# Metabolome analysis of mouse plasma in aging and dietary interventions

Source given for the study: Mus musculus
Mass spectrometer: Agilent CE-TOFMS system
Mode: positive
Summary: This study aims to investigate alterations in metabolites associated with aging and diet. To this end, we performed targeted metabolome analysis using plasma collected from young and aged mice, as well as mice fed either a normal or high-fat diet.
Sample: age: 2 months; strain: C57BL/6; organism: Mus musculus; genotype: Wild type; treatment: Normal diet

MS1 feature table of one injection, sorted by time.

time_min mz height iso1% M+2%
53.77 162.991 4.3e3 - -
53.78 135.002 6.2e3 - -
53.78 162.995 4.9e3 - -
53.78 182.033 3.1e3 - -
53.79 165.063 3.7e3 - -
53.79 135.022 2.7e3 - -
53.80 68.017 3.8e3 - -
53.80 297.239 2.9e3 - -
53.81 83.149 3.2e3 - -
53.86 66.024 8.6e3 - -
53.86 297.245 2.6e3 - -
53.87 66.714 4.0e3 - -
53.87 457.346 2.7e3 - -
53.90 66.535 4.9e3 - -
53.93 66.230 8.2e3 - -
53.93 134.997 5.2e3 - -
53.93 107.072 3.8e3 - -
53.98 64.017 3.9e3 - -
53.99 165.059 4.0e3 - -
54.00 65.921 9.9e3 - -
54.00 93.051 4.0e3 - -
54.00 151.095 3.8e3 - -
54.01 162.995 3.8e3 - -
54.01 67.026 3.4e3 - -
54.04 67.002 3.2e3 - -
54.09 68.017 3.9e3 - -
54.10 425.220 7.1e3 - -
54.11 377.330 3.5e3 - -
54.13 66.634 4.1e3 - -
54.16 93.053 3.2e3 - -
54.17 151.089 4.3e3 - -
54.17 64.017 4.2e3 - -
54.19 67.205 3.0e3 - -
54.20 135.022 2.7e3 - -
54.23 66.822 3.7e3 - -
54.25 66.024 8.8e3 - -
54.25 297.245 2.8e3 - -
54.26 107.069 3.9e3 16 -
54.28 93.049 3.6e3 - -
54.30 65.921 9.9e3 - -
54.31 67.025 3.1e3 - -
54.33 151.089 4.0e3 - -
54.35 162.990 4.1e3 - -
54.36 67.327 2.6e3 - -
54.37 165.059 4.0e3 - -
54.37 66.771 3.9e3 - -
54.38 66.474 5.3e3 - -
54.38 164.984 2.6e3 - -
54.41 66.029 8.5e3 - -
54.43 297.239 2.8e3 30 -
54.44 66.324 6.5e3 - -
54.46 65.818 1.2e4 - -
54.48 135.002 5.5e3 - -
54.51 107.072 4.3e3 - -
54.53 97.216 2.5e3 - -
54.54 425.220 6.6e3 - -
54.54 66.521 5.1e3 - -
54.55 66.498 5.2e3 - -
54.59 66.870 3.5e3 - -
54.60 162.995 3.7e3 - -
54.61 67.025 3.4e3 - -
54.61 297.239 3.1e3 - -
54.63 116.996 5.6e3 - -
54.63 64.019 4.3e3 - -
54.65 134.997 4.8e3 - -
54.65 68.017 4.0e3 - -
54.66 66.230 8.0e3 - -
54.67 385.291 2.5e3 - -
54.68 116.986 5.0e3 - -
54.68 87.080 2.7e3 - -
54.70 135.002 5.2e3 - -
54.71 107.073 3.8e3 - -
54.71 117.010 2.8e3 - -
54.74 297.239 2.5e3 - -
54.75 66.206 9.3e3 - -
54.76 67.025 3.2e3 - -
54.77 67.162 3.5e3 - -
54.78 164.984 2.5e3 - -
54.80 116.996 5.5e3 - -
54.80 66.498 5.2e3 - -
54.83 64.975 2.7e3 - -
54.84 162.990 4.0e3 - -
54.85 64.979 2.6e3 - -
54.86 65.921 9.6e3 - -
54.86 93.053 3.1e3 - -
54.90 162.995 3.4e3 - -
54.90 74.136 2.5e3 - -
54.90 267.228 2.5e3 - -
54.95 66.418 5.8e3 - -
